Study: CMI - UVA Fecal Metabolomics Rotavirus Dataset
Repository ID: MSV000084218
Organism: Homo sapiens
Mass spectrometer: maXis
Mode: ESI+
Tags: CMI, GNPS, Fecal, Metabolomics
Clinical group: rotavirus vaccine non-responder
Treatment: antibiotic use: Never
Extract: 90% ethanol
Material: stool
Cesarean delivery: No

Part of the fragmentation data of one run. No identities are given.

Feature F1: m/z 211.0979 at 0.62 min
strong (>30%): 105.0334 149.0614
medium (5-30%): 86.0965 139.0457 150.0609
weak (<5%): 78.0406 81.0342 84.9615 98.9735 138.1290 154.0703 211.1012

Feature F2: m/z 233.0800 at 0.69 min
strong (>30%): 233.0815
medium (5-30%): 83.0496 84.9603 90.9493 102.9689 105.0361 125.9895 140.0753 144.9580 162.9652 163.0337 172.0827 174.9850 181.0398 190.9727 192.9990 208.9769 210.9326

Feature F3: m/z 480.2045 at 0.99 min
strong (>30%): 120.0815 166.0872
medium (5-30%): 121.0843 149.0630 167.0917
weak (<5%): 131.0483 150.9747 242.0419

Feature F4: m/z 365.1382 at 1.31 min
strong (>30%): 365.1389
medium (5-30%): 86.0946 126.0586 130.0645 135.0682 161.0089 164.0791 168.0836 173.0306 175.0338 230.0788 254.0847 263.1375 276.9312 295.0733 329.1738
weak (<5%): 84.0426 201.1085

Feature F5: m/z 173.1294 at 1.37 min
strong (>30%): 84.9596 114.0918 131.1196 173.1309
medium (5-30%): 85.0635 86.0949 95.0843 100.9899 120.1408 125.9651 128.9907 137.0984 146.9990 155.1067 156.0164 156.1416 158.0459 165.0086

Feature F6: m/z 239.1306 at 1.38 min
strong (>30%): 105.0338 163.0786
medium (5-30%): 85.0330 95.0490 106.9953 110.0316 115.0769 135.0785 136.9548 138.9698 139.0362 147.9829 149.0214 152.9917 155.0730 193.0306 194.0047 220.0318

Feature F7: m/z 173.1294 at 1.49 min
strong (>30%): 84.9599 114.0922 131.1203 156.1361
medium (5-30%): 90.9070 100.9924 109.1007 113.1065 115.0780 119.0010 120.9815 125.9900 127.1026 131.0519 146.9990 157.0968 162.0023
weak (<5%): 86.0605

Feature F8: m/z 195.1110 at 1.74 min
strong (>30%): 195.1135
medium (5-30%): 84.9602 107.0474 110.9605 117.0506 132.0060 135.0454 136.0478 139.1151 177.1233 178.0912

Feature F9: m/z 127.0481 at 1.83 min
strong (>30%): 84.9606 127.0488
medium (5-30%): 85.0282 90.9054 102.9687 107.9501 108.0448 109.0637 110.9758 111.0220 111.0833 116.9681

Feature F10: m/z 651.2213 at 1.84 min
strong (>30%): 337.1073
medium (5-30%): 106.0880 144.0701 168.0659 217.1182 265.0890 313.9588 338.1108 350.2210 365.1453 404.0888 433.4928 438.9520 507.8697 513.9346 524.2593 568.9428
weak (<5%): 442.1355

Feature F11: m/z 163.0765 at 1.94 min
strong (>30%): 84.9604 105.0344 163.0779
medium (5-30%): 77.0334 83.0508 85.9621 101.9872 102.9741 113.9636 117.0561 118.9342 145.0209 155.9427
weak (<5%): 86.0713 100.9694 106.0383 127.0744 150.0298

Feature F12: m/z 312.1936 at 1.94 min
strong (>30%): 149.0598
medium (5-30%): 105.0338 138.0583 197.1306 198.1326 213.1284
weak (<5%): 131.0179 144.0809 214.1293 270.9850 306.0487

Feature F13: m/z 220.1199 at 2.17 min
strong (>30%): 90.0553 176.1080 220.1213
medium (5-30%): 91.0564 96.9372 112.9897 118.9495 119.0719 134.9414 148.9931 158.0919 159.1008 172.9520 178.9983 180.9756 190.9567 192.9969 209.0621

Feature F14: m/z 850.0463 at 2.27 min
strong (>30%): 808.0039
medium (5-30%): 175.9878 212.9175 227.9282 229.9217 234.9673 245.9386 487.1894 563.9761 675.9776 809.0201
weak (<5%): 240.9541 366.6610 471.9703 569.0233 590.0449 624.2299

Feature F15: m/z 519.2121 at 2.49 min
strong (>30%): 188.0717 205.0970
medium (5-30%): 118.0635 130.0676 143.0727 144.0820 146.0598 159.0932 170.0641 189.0793 206.1009
weak (<5%): 346.1303

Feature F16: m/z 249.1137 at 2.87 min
strong (>30%): 115.0562 249.1159
medium (5-30%): 86.0977 107.0493 128.0634 129.0695 135.0901 137.0597 146.0657 148.0535 155.0596 157.0691 161.1044 163.0731 171.0477 221.0935 231.1022 243.0263

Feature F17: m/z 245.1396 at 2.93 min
strong (>30%): 84.9605 97.1020 107.0866 125.0991 146.0565 171.1022 188.0786 198.1663 198.1920 205.0999 211.1319 212.1364 245.1434
medium (5-30%): 117.0581 159.0876 167.1670 201.1111 225.0280

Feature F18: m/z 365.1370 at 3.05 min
strong (>30%): 365.1389
medium (5-30%): 109.1000 118.0634 137.0616 163.0733 169.0243 183.0992 196.1599 222.1863 223.1268 236.1664 249.1158 253.1822 304.1215 307.1405 319.0902 363.1826 363.2291

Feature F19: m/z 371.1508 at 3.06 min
strong (>30%): 167.0732 187.0785 202.0782
medium (5-30%): 123.0458 161.0614 168.0737 175.0783 179.0871 188.0748 189.0676 218.0685 265.0852 309.1147 321.1160 341.1432 369.1878 369.2256 369.2773

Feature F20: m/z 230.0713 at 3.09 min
strong (>30%): 105.0341 149.0611 150.0646
medium (5-30%): 77.0386 106.0373 145.0182 160.9919 163.0284 179.0033 197.0134 207.0546 215.0243 225.0652 230.0723
weak (<5%): 151.0682 181.0393

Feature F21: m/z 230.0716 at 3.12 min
strong (>30%): 105.0341 106.0380 149.0603 150.0647 230.0716
medium (5-30%): 163.0321 179.0016 197.0143 198.0190 207.0529 212.1054 215.0229 225.0651
weak (<5%): 107.0386 145.0184 176.1096

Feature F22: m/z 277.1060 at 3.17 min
strong (>30%): 277.1054
medium (5-30%): 121.0731 124.0863 132.0814 160.1135 160.9899 161.1281 170.9528 184.0852 190.9493 193.1715 196.0922 196.1071 205.1037 230.0641 233.2129 258.1480 268.9488

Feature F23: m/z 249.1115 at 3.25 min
strong (>30%): 249.1129
medium (5-30%): 97.0656 99.0810 105.0335 111.0832 133.1034 137.0971 149.0545 154.1295 155.1066 162.1149 163.0199 164.0700 173.0478 190.1345 194.0869 199.0698 221.1128

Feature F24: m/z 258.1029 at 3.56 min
strong (>30%): 105.0344 160.9930 163.0771 164.0798 179.0028 197.0138 215.0237
medium (5-30%): 106.0375 117.0920 118.0944 145.0704 154.0740 166.0576 191.0682 197.0838 206.0903 209.0681 258.1034

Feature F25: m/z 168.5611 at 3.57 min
strong (>30%): 105.0341
medium (5-30%): 97.0023 106.0383 112.9924 133.0184 157.0538
weak (<5%): 130.9989

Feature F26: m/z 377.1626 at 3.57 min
strong (>30%): 258.1037
medium (5-30%): 105.0350 160.9925 179.0021 191.0652 197.0149 197.0836 209.0666 215.0280 259.1082
weak (<5%): 206.0874 277.0753 295.0894

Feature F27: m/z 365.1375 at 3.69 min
strong (>30%): 365.1364
medium (5-30%): 81.0704 85.0298 93.0722 116.0713 118.0764 138.1321 142.1350 149.0592 149.1328 160.9946 181.0823 198.1535 219.0604 243.0969 331.2344 345.2034 363.2426

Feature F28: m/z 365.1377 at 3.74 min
strong (>30%): 365.1406
medium (5-30%): 89.0569 91.0538 137.0571 152.0533 153.0832 207.1866 218.0790 234.1154 249.0795 277.1931 322.1941
weak (<5%): 153.1388 157.1038 159.1205 169.1051 227.1418 316.1576

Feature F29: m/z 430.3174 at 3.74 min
strong (>30%): 430.3170
medium (5-30%): 85.0289 93.0697 95.0873 107.0843 145.1020 165.0546 185.0581 189.0900 415.3231
weak (<5%): 91.0549 117.0717 121.1034 159.1215 280.9564 310.2408 379.3059 428.2967

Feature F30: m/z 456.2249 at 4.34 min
strong (>30%): 456.2274
medium (5-30%): 79.0543 97.0115 100.0879 102.9678 117.0709 131.0897 157.0154 158.1033 163.0728 169.0885 173.0652 209.1103 211.1509 275.0692 365.2813 416.1739 428.3030

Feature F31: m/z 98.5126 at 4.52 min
strong (>30%): 76.0188 86.0772 87.0044 89.0035 96.0083

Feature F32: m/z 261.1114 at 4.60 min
strong (>30%): 261.1143
medium (5-30%): 79.0538 91.0547 122.0512 123.0803 155.0177 168.9845 189.0493 203.0191 229.0746 229.2071
weak (<5%): 105.0677 121.1012 123.1007 226.9773

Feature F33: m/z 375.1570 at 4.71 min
strong (>30%): 149.0605
medium (5-30%): 105.0341 150.0644

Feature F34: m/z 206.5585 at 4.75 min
strong (>30%): 105.0342
medium (5-30%): 77.0390 106.0366 116.9846 118.0047 147.9834 149.0962 150.1309 160.9955 165.0048 165.1052 179.0030 197.0131 204.9617
weak (<5%): 95.0498 165.9978 184.0055 195.0424

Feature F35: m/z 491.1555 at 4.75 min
strong (>30%): 105.0335 149.0607 334.0982
medium (5-30%): 85.0286 160.9926 179.0017 215.0230 335.1017
weak (<5%): 150.0668 197.0138

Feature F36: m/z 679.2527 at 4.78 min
strong (>30%): 337.1077 365.1371 366.1403
medium (5-30%): 149.0608 151.1097 160.9919 179.0024 188.0139 197.0126 309.0435 338.1048 339.1097 367.1445 389.1897 469.0441 619.2271 620.2272 677.1989

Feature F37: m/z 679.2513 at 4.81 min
strong (>30%): 337.1061 365.1375 366.1428
medium (5-30%): 125.0980 135.1177 149.0611 163.0637 177.1238 179.1789 215.0213 263.2357 337.2688 338.1105 339.1169 463.3065 619.2219 620.2324 636.2059

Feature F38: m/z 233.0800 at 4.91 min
strong (>30%): 233.0833
medium (5-30%): 105.0323 128.9921 130.1233 139.0071 165.0083 208.0329
weak (<5%): 94.0645 144.9639

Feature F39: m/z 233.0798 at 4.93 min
strong (>30%): 233.0813
medium (5-30%): 83.0835 105.0261 121.0996 160.9921 165.0063 187.0054 192.9424 194.0690
weak (<5%): 155.0566

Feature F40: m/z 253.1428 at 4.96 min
strong (>30%): 253.1401
medium (5-30%): 83.0482 83.0869 95.0874 105.0339 109.1005 121.1035 125.1012 131.0034 137.0967 141.0553 150.9805 153.9942 161.1270 197.1128 209.0251 209.7754 217.2053

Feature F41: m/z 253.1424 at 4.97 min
strong (>30%): 79.0549 81.0694 84.0812 99.0784 112.9198 125.1022 135.1246 138.9682 139.1102 140.0347 149.0162 161.1310 185.1588 197.0192 219.2108 235.0527 236.2101 249.0667

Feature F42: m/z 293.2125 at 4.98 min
strong (>30%): 293.2147
medium (5-30%): 93.0692 102.0303 109.0345 116.9587 120.0907 121.0653 123.1185 151.1126 153.0974 163.0029 165.1297 177.1319 179.1068 223.0250 253.1440 261.8808 274.1732

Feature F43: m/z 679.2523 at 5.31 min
strong (>30%): 337.1059 365.1375
medium (5-30%): 338.1104 339.1090 366.1411

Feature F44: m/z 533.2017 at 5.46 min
strong (>30%): 105.0340 163.0759 362.1284
medium (5-30%): 160.9913 179.0027 197.0132 215.0233 301.1112 363.1309 503.1428 504.1443
weak (<5%): 399.1128

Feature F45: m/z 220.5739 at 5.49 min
strong (>30%): 105.0351
medium (5-30%): 77.0400 106.0343 160.9882 163.0760 164.0860 179.0026 184.0095 197.0118 215.0231
weak (<5%): 95.0497 212.9908 218.0789

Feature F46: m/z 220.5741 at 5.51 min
strong (>30%): 105.0338 215.0243
medium (5-30%): 106.0383 160.9917 163.0770 179.0017 197.0134 209.0672
weak (<5%): 93.0026 107.0396 180.0052

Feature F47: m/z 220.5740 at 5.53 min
strong (>30%): 105.0351
medium (5-30%): 79.0483 81.0241 98.0954 105.0134 106.0367 122.1042 160.9933 163.0550 163.0758 178.9995 185.0152 192.0078 193.1447 211.9849 212.9843 215.0157 218.0687

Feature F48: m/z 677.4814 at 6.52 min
strong (>30%): 677.4793
medium (5-30%): 337.1055 365.1410
weak (<5%): 111.0798 119.0540 128.0595 131.0684 133.0669 133.0886 149.0621 174.9917 184.0744 195.1044 211.0906 291.2014 366.1339 369.2141 606.4984

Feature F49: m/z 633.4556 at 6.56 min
strong (>30%): 633.4536
medium (5-30%): 630.2481 631.4306
weak (<5%): 87.0493 97.0665 110.1107 129.0579 161.0873 169.0923 189.0232 247.2504 250.0427 287.0140 331.3171 430.0974 612.3462 617.8091 630.4724

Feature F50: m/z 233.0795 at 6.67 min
strong (>30%): 233.0814
medium (5-30%): 84.9585 105.0358 127.9633 129.0882 158.9864 164.9867 178.9908 184.0051 185.9877 187.0694 202.0132 209.0712 211.0324

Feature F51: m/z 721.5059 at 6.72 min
strong (>30%): 721.5082
medium (5-30%): 89.0596 184.0716 719.4445
weak (<5%): 131.0746 133.0872 206.0420 208.1279 211.0417 234.1515 237.1400 307.2665 362.2572 371.8098 379.1681 534.3218 659.5570 717.4894

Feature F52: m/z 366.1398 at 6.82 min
strong (>30%): 337.2025 366.1426
medium (5-30%): 83.0106 85.0783 95.0508 145.0303 152.0545 158.0123 197.0948 201.8699 208.1188 243.1118 253.1471 287.2401 289.0999 295.1192 305.1735 338.2130

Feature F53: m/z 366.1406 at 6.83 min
strong (>30%): 337.2063 366.1361
medium (5-30%): 81.0725 104.0720 188.9705 189.0390 211.0632 213.9946 226.2639 232.9564 237.1139 243.0999 246.9041 311.1563 318.6768 319.1862 338.2193 352.3075

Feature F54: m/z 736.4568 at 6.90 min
strong (>30%): 165.0929 308.0956
medium (5-30%): 121.1018 128.0660 137.0979 162.0285 170.0309 179.0548 184.0739 233.0641 309.0972 333.2664 334.1586 406.0179 467.3248 617.0165 733.4495 734.4679

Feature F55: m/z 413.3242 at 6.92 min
strong (>30%): 413.3236
medium (5-30%): 97.0617 137.0575 137.1367 145.1067 149.1340 169.9837 175.1111 227.1401 245.0716 251.0731 283.2475 292.2224 301.2141 338.3158 393.2435 396.2899 411.3204

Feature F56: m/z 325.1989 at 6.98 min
strong (>30%): 325.2023
medium (5-30%): 83.0860 93.0636 98.9820 113.0358 117.9608 133.0879 146.9747 157.9711 161.0940 161.1340 174.8720 189.0101 224.1723 230.8624 259.9081 261.8947 311.2943

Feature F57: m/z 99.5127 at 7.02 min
strong (>30%): 88.0055 97.0090 98.0087
medium (5-30%): 77.9972 79.0000 84.9504 87.9806 87.9885 89.0040

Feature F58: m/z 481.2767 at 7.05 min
strong (>30%): 479.2579 481.2793
medium (5-30%): 82.0738 93.0703 109.1031 116.9897 145.1072 175.9141 191.1445 193.0486 194.0442 218.9597 221.1608 223.0968 235.0295 236.0645 365.1117 463.3282

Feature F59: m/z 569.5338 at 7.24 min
strong (>30%): 569.5361
medium (5-30%): 77.0067 107.0518 113.0396 117.0410 121.0628 153.0924 209.1084 233.0137 273.1052 311.1606 332.1039 379.3405 394.4690 527.9968 553.4253 566.3461 567.5620

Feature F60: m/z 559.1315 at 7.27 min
strong (>30%): 559.1309
medium (5-30%): 76.0476 89.0599 107.0483 124.1205 135.0819 187.1422 220.0014 225.0517 227.0388 265.0305 268.0657 311.0844 311.8969 355.0778 357.0685 373.0877 464.3190

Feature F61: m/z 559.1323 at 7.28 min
strong (>30%): 559.1318
medium (5-30%): 109.1005 118.0789 121.1032 154.0003 160.9960 184.9566 191.0037 191.8354 213.1392 227.0452 266.0210 301.1743 313.2730 357.0791 373.1020 374.0723 469.1766

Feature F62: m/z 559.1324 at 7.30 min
strong (>30%): 559.1324
medium (5-30%): 97.1003 110.9082 135.9749 149.0930 193.9991 207.0342 209.0273 223.0693 225.0527 245.1392 301.0591 313.2657 322.2570 358.0831 373.0950 548.8199 557.5108

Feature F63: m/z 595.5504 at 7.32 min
strong (>30%): 595.5504
medium (5-30%): 75.0261 77.0053 123.1168 133.0865 271.2494 577.5431 578.5323
weak (<5%): 95.0858 99.0436 99.0610 145.1068 199.0999 225.2054 247.0643 309.2822 366.1393 557.3349

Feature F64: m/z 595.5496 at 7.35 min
strong (>30%): 595.5502
medium (5-30%): 77.0059 157.0314 158.9990 197.0853 243.1388 337.1065 344.2755 565.3924 578.5491 593.4242
weak (<5%): 82.0752 86.0361 99.0629 163.1531 285.1179 343.2719 493.2642

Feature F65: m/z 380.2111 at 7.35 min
strong (>30%): 131.0003 174.9913 185.0159 189.0065 191.0027 199.0278 203.0215 339.1845 357.1949
medium (5-30%): 195.0645 205.0184 213.0424 217.0402 223.1005 269.1115 337.1700 338.1793 341.1830

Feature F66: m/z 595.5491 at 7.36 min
strong (>30%): 595.5460
medium (5-30%): 85.0474 95.0169 101.0693 113.0795 171.0383 176.0000 191.1067 239.0862 243.1843 270.9969 272.1798 295.1092 337.0370 337.1038 365.1501 548.3891 577.5307

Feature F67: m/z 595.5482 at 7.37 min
strong (>30%): 595.5455
medium (5-30%): 77.0049 97.0464 117.0764 117.0926 123.0819 143.0537 151.1040 177.1193 179.1479 180.9875 193.0830 253.9351 289.1370 469.2914 493.2406 577.4335 583.7238

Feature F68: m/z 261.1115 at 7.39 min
strong (>30%): 261.1125
medium (5-30%): 120.0587 189.1272 190.0102 190.8790 205.0231 205.9350 218.8693 230.1203 233.8984 243.8945 256.8908

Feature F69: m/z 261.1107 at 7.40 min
strong (>30%): 261.1126
medium (5-30%): 81.0694 112.0389 134.8707 207.0539 211.8855 223.0980 228.9021 233.9107 243.1778
weak (<5%): 220.0028

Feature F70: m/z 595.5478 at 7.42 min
strong (>30%): 595.5481
medium (5-30%): 95.0840 115.0758 124.0859 133.0845 141.1123 147.0859 158.9845 159.0835 171.1180 174.0082 243.0421 303.9205 417.0443 539.2785 557.3019 579.5546 583.4138

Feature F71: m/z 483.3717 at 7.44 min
strong (>30%): 483.3780
medium (5-30%): 81.0688 85.1004 98.1027 99.1180 109.1046 121.0632 171.0986 189.1119 226.1465 227.1311 229.0876 290.7876 352.2070 417.0293 481.2545 481.2892 481.3656

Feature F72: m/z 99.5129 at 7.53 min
strong (>30%): 88.0040 97.0104
medium (5-30%): 78.9989 97.1304 98.0087

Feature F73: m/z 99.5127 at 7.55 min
strong (>30%): 88.0054 97.0103
medium (5-30%): 79.0005 89.0012 97.9725 98.0063

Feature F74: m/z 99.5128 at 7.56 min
strong (>30%): 88.0052 97.0092 98.0072
medium (5-30%): 78.9985 79.9971 89.0029
